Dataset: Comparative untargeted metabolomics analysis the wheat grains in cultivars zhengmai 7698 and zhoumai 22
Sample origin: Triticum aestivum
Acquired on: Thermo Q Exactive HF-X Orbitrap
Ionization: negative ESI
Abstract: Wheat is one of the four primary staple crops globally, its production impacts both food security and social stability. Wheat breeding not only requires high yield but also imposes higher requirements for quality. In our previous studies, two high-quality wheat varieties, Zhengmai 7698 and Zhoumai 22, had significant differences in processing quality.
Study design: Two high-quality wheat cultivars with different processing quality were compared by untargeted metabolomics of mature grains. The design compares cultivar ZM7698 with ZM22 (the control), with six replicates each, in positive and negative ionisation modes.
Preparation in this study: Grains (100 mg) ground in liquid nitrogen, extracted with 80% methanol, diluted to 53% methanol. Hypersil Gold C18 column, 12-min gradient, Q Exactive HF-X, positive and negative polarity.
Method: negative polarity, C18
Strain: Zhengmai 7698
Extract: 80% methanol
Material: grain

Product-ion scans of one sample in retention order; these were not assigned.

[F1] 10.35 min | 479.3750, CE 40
Ion m/z:
57.9945,112.0402,137.0608,151.0764,166.0509,213.8272,213.8618,213.8913,213.9315,213.9657,219.2461,241.2206,281.0159,300.9927,419.3592
RA:
0.133,0.179,0.350,0.334,0.269,0.185,0.176,0.674,1.000,0.205,0.169,0.242,0.173,0.311,0.716

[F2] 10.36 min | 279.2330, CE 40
Ion m/z:
190.9929,218.9894,238.9953,259.0021,279.2330
RA:
0.005,0.007,0.007,0.008,1.000

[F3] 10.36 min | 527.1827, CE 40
Ion m/z:
112.9845,180.9723,248.9598,255.2330,300.9650,301.0066,323.2207,391.2088,459.2016
RA:
1.000,0.133,0.062,0.444,0.020,0.057,0.564,0.086,0.026

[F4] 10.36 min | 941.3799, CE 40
Ion m/z:
79.0664,112.9853,255.2366,272.9674,300.9871,323.2262,488.1377,711.7847,717.7715
RA:
0.093,0.127,0.162,0.098,1.000,0.138,0.108,0.285,0.109

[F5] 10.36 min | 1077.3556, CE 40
Ion m/z:
265.7152,300.9733,301.0160,395.8449,486.3993,502.7136,710.4581,775.0972
RA:
0.201,1.000,0.493,0.206,0.230,0.206,0.280,0.238

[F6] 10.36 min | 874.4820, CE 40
Ion m/z:
98.9003,207.9575,215.8524,301.0039
RA:
0.107,0.100,1.000,0.255

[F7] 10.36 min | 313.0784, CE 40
Ion m/z:
74.9897,90.1031,91.0210,93.0012,113.8995,178.9937,252.9918,255.2330,264.9865,267.2730,272.9974,283.2693,289.0257,301.0005
RA:
0.280,0.057,1.000,0.166,0.056,0.097,0.088,0.583,0.086,0.211,0.144,0.151,0.062,0.423

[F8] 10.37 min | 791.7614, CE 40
Ion m/z:
79.8761,227.7529,248.8298,255.2324,300.9888,710.1445
RA:
0.121,0.118,0.141,0.924,1.000,0.317

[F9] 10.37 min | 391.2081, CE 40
Ion m/z:
112.9845,152.9949,214.0638,214.0896,255.2044,255.2330,300.9796,323.1792,323.2205
RA:
0.443,0.082,0.051,0.082,0.036,1.000,0.027,0.021,0.646

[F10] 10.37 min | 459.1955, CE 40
Ion m/z:
112.9845,152.9965,180.9732,255.2051,255.2330,300.9799,323.1789,323.2206,391.2212
RA:
1.000,0.024,0.064,0.030,0.922,0.080,0.032,0.995,0.072

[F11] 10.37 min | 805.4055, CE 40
Ion m/z:
112.9857,136.0068,198.2344,255.2329,300.9893,323.2262,324.2194,432.9614,451.8023,468.7727,710.2349
RA:
0.386,0.146,0.108,0.891,1.000,0.515,0.117,0.125,0.119,0.180,0.319

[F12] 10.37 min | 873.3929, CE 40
Ion m/z:
79.8702,91.0082,112.1526,112.9853,255.2355,300.9825,323.2233,711.0353,727.9963
RA:
0.108,0.117,0.114,0.175,0.258,1.000,0.186,0.304,0.135

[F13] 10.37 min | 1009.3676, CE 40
Ion m/z:
75.0455,112.9861,165.0800,239.0618,255.2333,300.9769,301.0188,323.2255,453.4210,617.2876,621.6672,711.7733,898.3156
RA:
0.117,0.190,0.108,0.125,0.179,1.000,0.218,0.190,0.129,0.119,0.129,0.438,0.125

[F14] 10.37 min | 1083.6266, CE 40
Ion m/z:
76.0439,102.0162,112.1201,125.8971,215.8537,255.2328,300.9760,301.0137,323.2241,371.6814,426.9209,533.4644,601.4485,614.9909,669.4402,705.3081,753.8527,805.6712,853.4535
RA:
0.092,0.088,0.089,0.095,1.000,0.561,0.161,0.193,0.344,0.097,0.090,0.118,0.124,0.088,0.201,0.102,0.097,0.156,0.099

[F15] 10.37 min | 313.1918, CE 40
Ion m/z:
74.9901,91.0209,93.0008,174.9573,252.9932,255.2331,267.2730,272.9991,283.2677,292.9876,297.0502,300.9773,301.0181,313.1922
RA:
0.106,0.477,0.052,0.023,0.071,0.320,0.085,0.029,0.080,0.029,0.031,0.125,0.033,1.000

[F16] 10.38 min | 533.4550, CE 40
Ion m/z:
255.2330,300.9947,533.4554
RA:
1.000,0.023,0.805

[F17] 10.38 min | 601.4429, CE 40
Ion m/z:
78.9578,209.0811,255.2045,255.2327,300.9786,323.1788,323.2202,533.4556
RA:
0.143,0.032,0.040,1.000,0.076,0.026,0.741,0.338

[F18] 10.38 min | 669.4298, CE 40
Ion m/z:
78.9584,112.9845,152.9960,191.1442,226.0205,255.2053,255.2332,300.9716,301.0150,323.1798,323.2207,391.2210,420.8757,513.9133,533.4570
RA:
0.042,0.189,0.029,0.022,0.026,0.035,1.000,0.095,0.047,0.028,0.842,0.037,0.024,0.022,0.202

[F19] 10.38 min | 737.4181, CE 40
Ion m/z:
112.9847,162.1873,255.2329,300.9639,301.0072,323.2210,391.2129,533.4623,711.5984
RA:
0.517,0.051,1.000,0.172,0.337,0.960,0.141,0.178,0.180

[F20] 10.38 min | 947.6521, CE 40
Ion m/z:
71.9209,112.9860,114.0482,215.1780,215.2042,255.2331,300.9787,323.2213,399.2404,512.9709,533.4548,827.7009
RA:
0.069,0.149,0.060,0.360,0.498,1.000,0.241,0.648,0.076,0.082,0.454,0.080

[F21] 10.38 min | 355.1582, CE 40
Ion m/z:
84.9382,99.9247,100.9324,115.9197,116.9275,300.9609,301.0018,311.1752,314.9912,341.2252,343.1635,355.1586
RA:
0.017,0.400,0.055,0.203,0.752,0.025,0.077,0.016,0.026,0.030,0.022,1.000

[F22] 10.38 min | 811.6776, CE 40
Ion m/z:
86.9418,158.9927,201.9244,255.2329,300.9723,301.0156,312.9793,533.4553,710.2780
RA:
0.085,0.091,0.094,1.000,0.322,0.227,0.099,0.845,0.150

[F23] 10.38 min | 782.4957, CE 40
Ion m/z:
78.9584,103.0377,152.9963,255.2369,300.9766,301.0298,315.2656,406.3785,710.3219,714.5139
RA:
0.371,0.251,0.572,1.000,0.582,0.571,0.300,0.284,0.346,0.365

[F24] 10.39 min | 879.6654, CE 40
Ion m/z:
107.9923,118.0404,216.0671,255.2332,301.0005,323.2205,533.4560
RA:
0.065,0.064,0.680,1.000,0.193,0.535,0.492

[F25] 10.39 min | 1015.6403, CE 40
Ion m/z:
112.9853,255.2334,300.9828,323.2199,533.4653,601.4486,710.2912
RA:
0.146,1.000,0.569,0.585,0.203,0.132,0.218

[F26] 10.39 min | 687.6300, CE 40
Ion m/z:
63.9267,79.0621,118.9617,137.0229,255.2368,300.9698,301.0136,318.8461,345.2157,593.0373
RA:
0.150,0.163,0.163,0.168,0.552,1.000,0.852,0.163,0.161,0.203

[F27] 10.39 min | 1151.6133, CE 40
Ion m/z:
112.9857,199.9963,254.1010,255.2367,272.1721,300.9873,323.2251,509.3373,533.4573,601.4472,805.6826,822.5579
RA:
0.362,0.186,0.201,0.722,0.179,1.000,0.670,0.185,0.180,0.192,0.209,0.232

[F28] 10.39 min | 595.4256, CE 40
Ion m/z:
99.9250,112.9845,180.9724,248.9604,255.2330,300.9872,323.2208,391.2087,459.1962,595.4268
RA:
0.024,1.000,0.132,0.169,0.437,0.129,0.469,0.114,0.081,0.425

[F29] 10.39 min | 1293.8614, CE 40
Ion m/z:
160.0523,255.2323,260.9207,300.9785,323.2209,350.9097,365.3065,533.4576,601.4450,669.4286,879.6561
RA:
0.097,1.000,0.104,0.299,0.382,0.102,0.090,0.307,0.155,0.189,0.152

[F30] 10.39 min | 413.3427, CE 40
Ion m/z:
62.0564,94.0342,109.0659,300.9791,355.3045,357.3217,379.3066,397.3096,413.3428
RA:
0.015,0.023,0.071,0.019,0.040,0.077,0.025,0.137,1.000

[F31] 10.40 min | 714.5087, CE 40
Ion m/z:
78.9579,96.9683,152.9949,214.0776,255.1880,255.2022,255.2330,255.2650,279.2350,300.9738,458.2678,714.5090
RA:
0.286,0.020,0.328,0.211,0.020,0.029,1.000,0.024,0.020,0.033,0.033,0.521

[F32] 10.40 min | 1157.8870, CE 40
Ion m/z:
159.1619,188.8496,246.7384,255.2332,300.9743,301.0188,323.2207,533.4564,601.4545,712.5839,731.8511,811.6865,879.7031,943.4156
RA:
0.045,0.039,0.040,1.000,0.312,0.143,0.246,0.538,0.076,0.126,0.042,0.086,0.053,0.046

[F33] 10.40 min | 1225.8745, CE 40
Ion m/z:
112.9834,159.1550,248.7917,255.2329,300.9704,301.0146,323.2207,509.9706,533.4562,601.4488,710.2990,811.6702,879.6608,1195.1462
RA:
0.065,0.054,0.059,1.000,0.336,0.220,0.399,0.062,0.353,0.074,0.087,0.073,0.079,0.066

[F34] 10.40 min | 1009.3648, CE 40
Ion m/z:
112.9855,128.0948,159.1892,213.9562,213.9821,255.2346,301.0064,323.2235,374.1926,500.2422,749.1314
RA:
0.169,0.130,0.174,0.910,1.000,0.169,0.293,0.153,0.123,0.119,0.143

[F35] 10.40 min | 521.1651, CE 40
Ion m/z:
112.9845,146.9601,174.9554,180.9725,248.9606,301.0057,316.9480,385.1915
RA:
1.000,0.031,0.067,0.147,0.462,0.033,0.141,0.099

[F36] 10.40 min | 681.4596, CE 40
Ion m/z:
107.9944,184.0267,223.7386,300.9712,301.0141,301.0854,457.2212
RA:
0.503,0.504,0.495,0.950,1.000,0.592,0.603

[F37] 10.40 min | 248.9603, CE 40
Ion m/z:
112.9845,180.9724,214.8101
RA:
1.000,0.039,0.055

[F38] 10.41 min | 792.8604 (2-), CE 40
Ion m/z:
112.9838,140.0560,178.8146,255.2334,256.2357,268.6884,300.9723,301.0157,710.2574
RA:
0.243,0.164,0.156,1.000,0.649,0.173,0.631,0.392,0.306

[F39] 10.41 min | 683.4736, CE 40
Ion m/z:
63.9681,151.1512,217.0796,217.1009,217.1219,255.2348,277.2182,300.9779,301.7032
RA:
0.223,0.262,0.724,0.866,0.362,0.387,0.353,1.000,0.228

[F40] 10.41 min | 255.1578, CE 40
Ion m/z:
255.1718,255.1910,255.2045,255.2329
RA:
0.014,0.025,0.037,1.000

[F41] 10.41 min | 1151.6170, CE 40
Ion m/z:
112.9856,246.0249,255.2320,300.9905,323.2245,515.8925,709.8730,709.9940
RA:
0.170,0.112,0.672,1.000,0.390,0.129,0.243,0.183

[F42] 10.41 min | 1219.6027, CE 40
Ion m/z:
118.1160,255.2323,300.9615,301.0040,323.2206,459.1915,541.8855,660.0601,709.9246
RA:
0.162,0.710,0.347,1.000,0.464,0.174,0.193,0.158,0.436

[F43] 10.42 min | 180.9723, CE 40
Ion m/z:
112.9845,149.0087
RA:
1.000,0.034

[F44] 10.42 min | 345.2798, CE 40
Ion m/z:
81.0334,122.0360,135.0454,216.1145,300.9736,303.2693,345.2797
RA:
0.018,0.012,0.008,0.025,0.005,0.054,1.000

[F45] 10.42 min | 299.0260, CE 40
Ion m/z:
68.0457,79.9566,84.0506,94.9247,98.9553,124.0829,149.0099,150.9877,151.9445,152.9681,182.2166,208.9780,225.0096,238.9958,253.2534,259.0028,266.9633,268.7995,268.9445,278.9888,282.9952,299.0255
RA:
0.031,0.068,0.030,0.043,0.037,0.031,0.033,0.227,0.040,0.045,0.029,0.061,0.030,0.059,0.464,0.035,0.168,0.032,0.030,0.061,0.621,1.000

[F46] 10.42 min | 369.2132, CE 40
Ion m/z:
164.9278,255.2336,293.2001,300.9867,307.3005,311.2137,313.2241,323.3359,328.9912,341.2184,348.9997,369.2132
RA:
0.079,0.195,0.066,0.224,0.037,0.121,0.440,0.096,0.068,0.561,0.040,1.000

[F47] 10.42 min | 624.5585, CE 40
Ion m/z:
217.9567,217.9839,276.8507,281.2893,300.9933,327.2946,373.0081,518.8284,527.0651,579.2715,624.5601
RA:
0.332,0.288,0.081,0.271,0.171,0.123,0.111,0.085,0.096,0.101,1.000

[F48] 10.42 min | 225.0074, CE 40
Ion m/z:
74.9896,76.9872,89.0231,93.0007,150.9902,151.0068,156.9910,157.0127,158.9421,176.9988,178.9308,184.9875,204.9922,205.0113,208.9548,208.9759,225.0086
RA:
0.145,0.044,0.203,0.046,0.078,0.054,0.043,0.102,0.032,0.030,0.034,0.036,0.181,0.041,0.036,1.000,0.946

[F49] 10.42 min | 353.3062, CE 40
Ion m/z:
93.9589,96.9599,97.9307,114.9336,148.9573,183.0138,228.9911,264.9909,279.2723,300.9982,307.3034,309.3219,335.2989,353.3058
RA:
0.024,0.080,0.045,0.057,0.054,0.098,0.026,0.027,0.047,0.067,0.048,0.026,0.027,1.000

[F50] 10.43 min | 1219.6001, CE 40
Ion m/z:
255.2317,300.9981,323.2213,330.3362,453.3812,711.3145,988.3167
RA:
0.287,1.000,0.182,0.095,0.106,0.316,0.113

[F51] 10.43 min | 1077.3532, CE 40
Ion m/z:
235.9714,255.2376,270.1181,300.9880,517.0627,710.9642
RA:
0.090,0.116,0.115,1.000,0.129,0.318

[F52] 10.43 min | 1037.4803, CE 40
Ion m/z:
205.2042,286.2019,290.9359,300.9772,710.0176,969.0002
RA:
0.166,0.201,0.167,1.000,0.342,0.197

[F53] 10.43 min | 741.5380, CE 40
Ion m/z:
76.0271,78.9585,151.0796,151.0962,255.2340,261.2677,279.2345,281.2504,282.2548,300.9694,301.0132,308.6996,592.7264,709.9233
RA:
0.221,0.436,0.194,0.217,0.434,0.266,0.264,1.000,0.611,0.759,0.861,0.202,0.257,0.475

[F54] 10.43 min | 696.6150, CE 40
Ion m/z:
75.0082,83.0218,118.0511,130.0511,165.9764,200.2144,300.9511,301.0020,372.2818,402.3095,683.2462
RA:
0.632,0.500,0.644,0.448,0.446,0.456,0.742,0.979,1.000,0.490,0.634

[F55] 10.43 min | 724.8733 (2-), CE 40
Ion m/z:
112.9842,152.9951,171.1018,180.9716,203.4267,214.1656,214.1920,218.9871,241.0105,248.9604,255.2324,268.7800,300.9675,301.0029,306.3086,365.3801,385.1878,453.1817
RA:
0.517,0.142,0.442,0.137,0.098,1.000,0.538,0.114,0.149,0.266,0.372,0.104,0.139,0.347,0.103,0.140,0.116,0.142

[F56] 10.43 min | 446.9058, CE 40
Ion m/z:
118.9661,146.9601,174.9555,208.9765,225.0075,237.1493,242.9435,300.9902,310.9331,313.8654
RA:
0.043,0.571,1.000,0.069,0.177,0.039,0.509,0.298,0.084,0.036

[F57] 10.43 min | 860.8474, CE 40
Ion m/z:
62.9188,78.9578,96.9696,152.9967,223.0040,241.0154,279.2351,280.2407,281.2491,282.2552,301.0024,324.9130,330.7222,526.6278,840.9827
RA:
0.086,1.000,0.270,0.367,0.124,0.456,0.433,0.351,0.500,0.213,0.432,0.108,0.092,0.095,0.110

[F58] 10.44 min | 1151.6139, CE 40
Ion m/z:
112.9855,255.2367,300.9875,323.2267,527.7308,602.9985,742.0454,763.2291,884.0819
RA:
0.273,0.752,1.000,0.549,0.207,0.236,0.297,0.229,0.252

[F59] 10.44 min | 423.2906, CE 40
Ion m/z:
60.9083,71.9578,72.9710,78.9586,90.0783,135.1751,152.9962,165.0560,202.0637,202.8175,203.0715,217.0883,218.0945,218.9853,221.8569,255.2334,301.0012,305.8755,355.3225,420.2560,423.2965
RA:
0.043,0.052,0.037,0.131,0.050,0.042,0.177,0.067,0.080,0.044,0.319,0.063,0.720,0.046,0.051,0.309,0.263,0.049,0.427,0.047,1.000

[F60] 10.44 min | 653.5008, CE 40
Ion m/z:
109.1008,129.1734,135.0430,155.1859,174.9447,300.9709,301.0150,334.2404,357.9820
RA:
0.244,0.177,0.189,0.202,0.171,1.000,0.734,0.203,0.192

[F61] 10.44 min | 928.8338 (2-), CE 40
Ion m/z:
136.1952,159.0136,220.2229,261.7640,278.6252,279.2322,301.0010,710.9033,860.5358,1262.4352,1445.8777
RA:
0.156,0.151,0.167,0.169,0.149,0.207,1.000,0.263,0.742,0.170,0.192

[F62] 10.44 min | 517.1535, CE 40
Ion m/z:
102.9556,184.8439,231.9322,255.2353,287.0923,292.1368,300.9811,313.1966,323.2265,469.5410
RA:
1.000,0.111,0.108,0.165,0.133,0.115,0.325,0.395,0.129,0.119

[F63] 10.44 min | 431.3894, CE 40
Ion m/z:
81.0333,122.0377,300.9766,387.4071,389.3790,431.3894
RA:
0.015,0.008,0.019,0.005,0.044,1.000
